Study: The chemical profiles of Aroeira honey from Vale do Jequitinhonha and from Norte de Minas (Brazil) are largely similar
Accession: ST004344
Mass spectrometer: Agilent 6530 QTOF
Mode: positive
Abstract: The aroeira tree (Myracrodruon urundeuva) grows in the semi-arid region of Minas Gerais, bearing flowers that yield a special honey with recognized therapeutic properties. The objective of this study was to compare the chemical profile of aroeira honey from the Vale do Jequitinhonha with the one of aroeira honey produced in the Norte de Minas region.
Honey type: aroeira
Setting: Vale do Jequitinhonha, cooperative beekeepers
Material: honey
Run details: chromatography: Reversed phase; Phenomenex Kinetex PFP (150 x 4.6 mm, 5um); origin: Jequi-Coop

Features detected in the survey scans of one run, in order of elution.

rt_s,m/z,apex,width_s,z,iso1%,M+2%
661,321.126,3.6e3,6,-,-,-
661,373.174,1.3e3,5,-,-,-
661,280.150,1.3e3,5,-,-,-
661,165.121,1.2e3,6,-,-,-
661,355.168,5.0e3,4,1,24,-
661,187.081,2.3e3,4,-,-,-
661,207.135,1.9e3,5,-,-,-
661,147.112,1.9e3,5,-,-,-
661,199.082,1.7e3,4,-,-,-
661,189.122,1.6e3,6,-,-,-
661,275.109,1.4e3,5,-,-,-
662,347.195,1.9e3,5,-,-,-
662,327.133,1.3e3,5,-,-,-
662,121.024,2.4e3,14,-,-,-
662,281.132,2.1e3,7,-,-,-
662,297.235,2.1e3,18,-,-,-
662,149.091,1.6e3,19,-,-,-
662,425.210,1.1e3,5,-,-,-
663,245.081,1.7e3,6,-,-,-
663,376.123,1.7e3,4,-,-,-
663,279.154,1.6e3,15,-,-,-
663,261.040,1.5e3,3,-,-,-
663,188.066,1.3e3,6,-,-,-
663,299.103,1.2e3,12,-,-,-
663,408.151,2.0e3,5,-,-,-
663,112.951,1.6e3,13,-,-,-
663,395.191,1.5e3,5,-,-,-
663,179.065,1.4e3,10,-,-,-
663,114.949,1.1e3,7,-,-,-
664,323.134,4.6e3,5,1,33,-
664,344.144,2.6e3,10,-,-,-
664,209.103,2.1e3,4,-,-,-
664,167.030,1.3e3,7,-,-,-
664,331.101,1.1e3,11,-,-,-
664,227.112,2.6e3,5,-,-,-
664,329.162,2.1e3,24,-,-,-
664,109.065,1.6e3,13,-,-,-
664,185.068,1.2e3,6,-,-,-
665,487.210,4.8e3,4,1,23,-
665,123.092,3.1e3,24,-,-,-
665,471.175,1.3e3,6,-,-,-
665,170.991,1.1e3,37,-,-,-
666,365.105,4.7e3,4,1,21,-
666,387.090,3.4e3,4,1,32,-
666,228.058,2.4e3,5,-,-,-
666,263.122,1.6e3,5,-,-,-
666,407.122,1.4e3,5,-,-,-
666,319.137,1.2e3,4,-,-,-
666,246.108,1.1e3,6,-,-,-
666,233.110,1.1e3,3,-,-,-
666,228.060,2.5e3,5,-,-,-
666,137.091,2.0e3,5,-,-,-
666,100.928,1.8e3,36,-,-,-
666,347.162,1.5e3,6,-,-,-
666,943.990,1.1e3,6,-,-,-
667,351.127,2.6e3,4,1,39,-
667,327.138,1.5e3,6,-,-,-
667,309.122,1.3e3,16,-,-,-
667,119.082,1.2e3,4,-,-,-
667,375.179,1.1e3,5,-,-,-
667,172.033,1.1e3,6,-,-,-
667,345.148,3.5e3,7,-,-,-
667,121.059,3.5e3,9,-,-,-
667,110.004,2.9e3,41,-,-,-
667,333.148,2.9e3,4,1,37,-
667,391.119,1.8e3,5,-,-,-
667,201.073,1.7e3,8,-,-,-
667,384.182,1.1e3,3,-,-,-
668,148.108,3.2e3,77,-,-,-
668,247.081,2.1e3,10,-,-,-
668,401.110,1.2e3,7,-,-,-
668,289.123,1.2e3,14,-,-,-
668,305.094,1.1e3,4,-,-,-
668,331.164,1.1e3,4,-,-,-
668,285.124,2.7e3,8,-,-,-
668,146.054,1.9e3,7,-,-,-
669,120.040,1.5e3,6,-,-,-
669,137.959,1.2e3,34,-,-,-
669,123.076,1.1e3,6,-,-,-
669,657.363,3.2e3,4,1,52,-
669,148.035,2.1e3,5,-,-,-
669,162.049,2.0e3,7,-,-,-
669,100.952,2.0e3,18,-,-,-
669,287.139,1.8e3,11,-,-,-
669,217.045,1.7e3,10,-,-,-
669,420.197,1.4e3,10,-,-,-
669,127.034,1.3e3,9,-,-,-
669,484.173,1.3e3,3,-,-,-
669,401.171,1.2e3,5,-,-,-
669,136.107,1.2e3,9,-,-,-
670,133.096,1.4e3,7,-,-,-
670,449.194,4.9e3,4,1,17,-
670,362.212,4.5e3,5,1,39,-
670,151.106,3.8e3,6,-,-,-
670,340.172,3.3e3,5,2,52,-
670,123.111,3.0e3,7,-,-,-
670,331.170,2.5e3,4,-,-,-
670,348.157,1.4e3,5,-,-,-
670,335.137,1.3e3,6,-,-,-
670,153.086,1.1e3,9,-,-,-
671,415.122,1.8e3,7,-,-,-
671,371.125,1.8e3,4,-,-,-
671,221.076,1.2e3,6,-,-,-
671,450.195,1.2e3,5,-,-,-
671,553.280,4.8e3,4,1,31,-
671,110.970,2.9e3,14,-,-,-
671,445.793,2.3e3,81,-,-,-
671,251.084,2.1e3,7,-,-,-
671,169.116,1.6e3,3,-,-,-
671,245.071,1.1e3,6,-,-,-
672,321.119,2.2e3,6,-,-,-
672,459.157,2.0e3,3,-,-,-
672,517.221,2.0e3,6,-,-,-
672,158.055,1.3e3,10,-,-,-
672,268.060,1.2e3,15,-,-,-
672,279.153,1.2e3,15,-,-,-
672,371.162,4.0e3,7,1,28,-
672,161.054,1.8e3,12,-,-,-
672,445.173,1.7e3,5,-,-,-
672,248.086,1.7e3,5,-,-,-
672,311.139,1.1e3,9,-,-,-
673,160.985,4.0e3,6,-,-,-
673,305.057,1.9e3,5,-,-,-
673,312.118,1.7e3,5,-,-,-
673,182.185,1.5e3,8,-,-,-
673,105.028,1.3e3,9,-,-,-
673,350.097,2.1e3,5,-,-,-
673,215.120,1.2e3,13,-,-,-
673,269.129,1.1e3,9,-,-,-
673,122.121,1.1e3,3,-,-,-
674,299.134,4.1e3,5,1,21,-
674,158.148,2.8e3,11,-,-,-
674,160.071,1.5e3,21,-,-,-
674,139.071,1.1e3,7,-,-,-
674,321.124,1.5e3,5,-,-,-
675,489.159,2.5e3,5,1,40,-
675,104.102,1.2e3,10,-,-,-
675,308.088,1.2e3,9,-,-,-
675,347.194,1.1e3,5,-,-,-
675,349.095,4.2e3,52,-,-,-
675,245.077,1.8e3,6,-,-,-
675,244.936,1.7e3,11,-,-,-
676,144.039,3.5e3,6,-,-,-
676,135.039,3.2e3,6,-,-,-
676,199.998,1.4e3,4,-,-,-
676,495.170,1.4e3,2,-,-,-
676,308.081,1.3e3,9,-,-,-
676,335.130,1.1e3,4,-,-,-
676,265.018,1.5e3,6,-,-,-
676,261.122,1.2e3,10,-,-,-
676,130.057,1.2e3,5,-,-,-
676,403.190,1.2e3,7,-,-,-
676,162.107,1.1e3,12,-,-,-
676,237.102,1.1e3,11,-,-,-
677,118.060,3.8e3,6,-,-,-
677,352.091,1.2e3,5,-,-,-
677,134.888,1.1e3,27,-,-,-
677,347.079,3.9e3,16,-,-,-
677,239.121,3.1e3,3,-,-,-
677,211.059,1.7e3,7,-,-,-
677,123.075,1.3e3,4,-,-,-
677,186.144,1.3e3,17,-,-,-
677,429.234,1.1e3,7,-,-,-
678,109.096,4.4e3,7,-,-,-
678,253.099,1.8e3,11,-,-,-
678,373.178,1.6e3,4,-,-,-
678,167.028,1.5e3,9,-,-,-
678,181.116,1.4e3,4,-,-,-
678,195.092,1.2e3,7,-,-,-
678,119.081,1.1e3,14,-,-,-
679,118.911,2.3e3,23,-,-,-
679,254.076,2.3e3,5,-,-,-
679,211.126,2.2e3,5,-,-,-
679,186.085,1.2e3,6,-,-,-
679,167.031,1.2e3,8,-,-,-
679,446.166,2.3e3,9,1,39,-
679,133.922,2.0e3,8,-,-,-
679,211.124,2.0e3,5,-,-,-
679,129.096,1.5e3,15,-,-,-
679,442.172,1.4e3,5,-,-,-
679,149.090,1.2e3,11,-,-,-
679,277.063,1.2e3,5,-,-,-
679,200.101,1.1e3,4,-,-,-
680,307.113,4.3e3,4,-,-,-
680,267.114,3.9e3,7,-,-,-
680,135.111,2.2e3,6,-,-,-
680,121.095,1.8e3,41,-,-,-
680,325.115,1.2e3,4,-,-,-
680,216.115,1.2e3,7,-,-,-
680,245.095,1.1e3,5,-,-,-
680,391.221,1.1e3,6,-,-,-
680,417.140,1.9e3,5,-,-,-
680,364.228,1.5e3,4,-,-,-
680,141.086,1.4e3,6,-,-,-
680,158.991,1.3e3,7,-,-,-
680,227.125,1.2e3,7,-,-,-
680,136.069,1.1e3,4,-,-,-
681,153.123,2.5e3,7,-,-,-
681,271.147,2.1e3,6,-,-,-
681,159.078,1.5e3,14,-,-,-
681,239.118,1.5e3,5,-,-,-
681,112.951,1.4e3,17,-,-,-
681,401.206,1.4e3,3,-,-,-
681,362.186,4.0e3,4,2,30,-
681,300.079,2.0e3,4,-,-,-
681,268.058,1.5e3,11,-,-,-
681,151.069,1.2e3,5,-,-,-
682,388.159,3.0e3,4,-,-,-
682,370.170,2.4e3,2,-,-,-
682,701.392,1.9e3,4,-,-,-
682,308.084,1.7e3,7,-,-,-
682,343.138,1.2e3,4,-,-,-
682,348.078,1.2e3,4,-,-,-
682,150.122,1.1e3,4,-,-,-
682,144.075,1.6e3,2,-,-,-
682,313.101,1.6e3,6,-,-,-
682,353.294,1.2e3,3,-,-,-
682,417.204,1.2e3,3,-,-,-
682,299.100,1.1e3,9,-,-,-
683,367.138,2.4e3,3,-,-,-
683,427.096,2.4e3,14,1,35,-
683,489.160,2.3e3,4,1,38,-
683,347.160,1.5e3,4,-,-,-
683,209.109,1.1e3,3,-,-,-
683,373.176,1.1e3,4,-,-,-
683,387.047,4.8e3,2,-,-,-
683,264.048,3.0e3,3,-,-,-
683,108.051,3.0e3,3,-,-,-
683,372.164,2.9e3,6,-,-,-
683,414.265,2.4e3,15,-,-,-
683,369.057,2.4e3,6,-,-,-
683,331.102,1.5e3,3,-,-,-
683,198.122,1.3e3,24,-,-,-
683,223.057,1.2e3,6,-,-,-
683,409.150,1.2e3,4,-,-,-
683,352.093,1.1e3,4,-,-,-
683,127.032,1.1e3,13,-,-,-
683,391.137,1.1e3,5,-,-,-
684,403.119,1.4e3,6,-,-,-
684,421.201,1.4e3,9,-,-,-
684,451.016,1.3e3,5,-,-,-
684,110.066,1.1e3,7,-,-,-
684,597.309,3.1e3,4,1,36,-
684,560.116,2.9e3,3,-,-,-
684,575.161,2.9e3,4,1,52,42
684,423.078,2.7e3,3,-,-,-
684,398.118,2.2e3,4,-,-,-
684,149.055,2.0e3,4,-,-,-
684,363.116,1.9e3,8,-,-,-
684,369.100,1.9e3,4,-,-,-
684,240.994,1.9e3,7,-,-,-
684,584.158,1.7e3,3,-,-,-
684,523.158,1.6e3,4,-,-,-
684,441.298,1.6e3,6,-,-,-
684,543.139,1.5e3,3,-,-,-
684,425.083,1.1e3,3,-,-,-
684,384.196,1.1e3,7,-,-,-
685,220.027,4.9e3,3,-,-,-
685,210.970,4.9e3,3,-,-,-
685,302.996,3.8e3,3,-,-,-
685,575.091,3.4e3,4,-,-,-
685,420.204,2.5e3,2,-,-,-
685,191.001,2.3e3,3,-,-,-
685,107.049,2.0e3,4,-,-,-
685,378.088,1.7e3,3,-,-,-
685,464.104,1.7e3,3,-,-,-
685,581.106,1.6e3,4,-,-,-
685,347.168,1.6e3,3,-,-,-
685,441.053,1.5e3,3,-,-,-
685,399.123,1.5e3,2,-,-,-
685,151.076,1.4e3,6,-,-,-
685,295.114,1.3e3,6,-,-,-
685,161.027,1.3e3,4,-,-,-
685,551.144,1.2e3,3,-,-,-
685,541.209,1.2e3,4,-,-,-
685,364.109,1.2e3,5,-,-,-
685,425.213,1.2e3,9,-,-,-
685,193.018,4.0e3,3,-,-,-
685,385.083,3.1e3,4,-,-,-
685,177.994,3.1e3,3,-,-,-
685,521.166,2.7e3,5,-,-,-
685,331.110,2.5e3,2,-,-,-
685,455.032,1.8e3,2,-,-,-
685,249.075,1.7e3,2,-,-,-
685,408.156,1.5e3,3,-,-,-
685,263.019,1.5e3,3,-,-,-
685,244.942,1.5e3,4,-,-,-
685,273.007,1.3e3,4,-,-,-
685,359.167,1.3e3,6,-,-,-
686,248.078,4.6e3,3,-,-,-
686,254.115,3.7e3,3,-,-,-
686,264.056,3.4e3,3,-,-,-
686,367.143,2.6e3,4,-,-,-
686,247.087,2.5e3,2,-,-,-
686,432.154,2.2e3,5,-,-,-
686,262.978,2.0e3,4,-,-,-
686,271.092,1.9e3,5,-,-,-
686,213.044,1.5e3,3,-,-,-
686,377.180,1.2e3,6,-,-,-
686,477.819,1.1e3,32,-,-,-
686,179.145,1.1e3,4,-,-,-
686,400.166,1.1e3,4,-,-,-
686,243.121,1.1e3,5,-,-,-
686,493.227,3.6e3,4,1,26,-
686,427.103,2.5e3,5,-,-,-
686,161.061,1.9e3,5,-,-,-
686,227.061,1.4e3,3,-,-,-
686,237.079,1.4e3,2,-,-,-
686,106.042,1.3e3,4,-,-,-
686,403.191,1.3e3,7,-,-,-
686,109.029,1.2e3,11,-,-,-
686,325.156,1.1e3,7,-,-,-
686,305.154,1.1e3,4,-,-,-
687,174.091,2.2e3,4,-,-,-
687,263.091,1.9e3,5,-,-,-
687,503.181,1.4e3,3,-,-,-
687,167.034,1.3e3,7,-,-,-
687,204.007,1.3e3,4,-,-,-
687,409.093,1.3e3,4,-,-,-
687,279.118,1.1e3,5,-,-,-
687,372.171,2.7e3,5,-,-,-
687,263.087,1.5e3,4,-,-,-
687,339.230,1.2e3,10,-,-,-
688,218.212,4.6e3,5,-,-,-
688,373.181,2.1e3,8,-,-,-
688,165.054,1.7e3,10,-,-,-
688,100.933,1.7e3,22,-,-,-
688,201.124,1.5e3,9,-,-,-
688,133.929,1.2e3,5,-,-,-
688,289.125,1.1e3,4,-,-,-
688,214.036,1.1e3,5,-,-,-
688,309.094,1.1e3,5,-,-,-
688,144.045,3.4e3,5,-,-,-
688,158.153,2.6e3,6,-,-,-
688,186.148,1.8e3,11,-,-,-
688,211.130,1.3e3,5,-,-,-
688,145.050,1.3e3,7,-,-,-
688,160.078,1.2e3,7,-,-,-
689,230.013,2.7e3,5,-,-,-
689,375.137,2.2e3,4,-,-,-
689,137.060,1.7e3,9,-,-,-
689,451.188,1.4e3,4,-,-,-
689,150.126,1.3e3,11,-,-,-
689,376.134,1.1e3,2,-,-,-
689,219.212,1.1e3,4,-,-,-
689,240.943,2.6e3,38,-,-,-
689,111.045,1.3e3,11,-,-,-
689,317.195,1.2e3,7,-,-,-
690,112.955,1.9e3,5,-,-,-
690,348.125,1.7e3,11,-,-,-
690,163.076,2.2e3,11,-,-,-
690,374.151,1.8e3,5,-,-,-
690,395.204,1.7e3,9,-,-,-
690,111.092,1.3e3,6,-,-,-
690,148.069,1.2e3,3,-,-,-
691,179.143,1.3e3,21,-,-,-
691,512.248,1.1e3,4,-,-,-
691,349.100,3.7e3,12,1,34,-
691,257.138,2.7e3,3,-,-,-
691,270.089,2.5e3,5,-,-,-
691,397.140,1.4e3,4,-,-,-
692,283.145,4.5e3,5,1,27,-
692,171.149,2.6e3,6,-,-,-
692,410.176,1.8e3,4,-,-,-
692,381.150,1.7e3,6,-,-,-
692,149.096,1.4e3,20,-,-,-
692,289.130,1.1e3,3,-,-,-
692,377.149,2.8e3,3,-,-,-
692,232.134,2.7e3,38,-,-,-
692,331.109,2.6e3,14,-,-,-
692,172.040,1.7e3,7,-,-,-
692,309.126,1.5e3,14,-,-,-
692,136.076,1.4e3,5,-,-,-
692,167.036,1.2e3,6,-,-,-
692,123.080,1.1e3,6,-,-,-
692,397.147,1.1e3,4,-,-,-
693,267.120,3.9e3,12,-,-,-
693,384.205,3.6e3,4,2,38,-
693,235.094,2.7e3,7,-,-,-
693,250.122,1.5e3,4,-,-,-
693,132.083,1.5e3,3,-,-,-
693,392.190,1.3e3,5,-,-,-
693,216.979,1.2e3,11,-,-,-
693,240.138,2.6e3,7,-,-,-
693,436.190,1.7e3,5,-,-,-
693,247.132,1.4e3,5,-,-,-
693,270.118,1.4e3,9,-,-,-
693,295.116,1.3e3,6,-,-,-
693,745.421,1.3e3,3,-,-,-
693,352.106,1.3e3,3,-,-,-
693,161.063,1.2e3,4,-,-,-
694,171.102,2.5e3,8,-,-,-
694,153.023,2.3e3,5,-,-,-
694,297.132,1.7e3,5,-,-,-
694,436.184,1.7e3,4,-,-,-
694,348.087,1.5e3,11,-,-,-
694,303.145,1.5e3,6,-,-,-
694,271.115,1.4e3,6,-,-,-
694,419.161,1.4e3,3,-,-,-
694,195.068,1.3e3,6,-,-,-
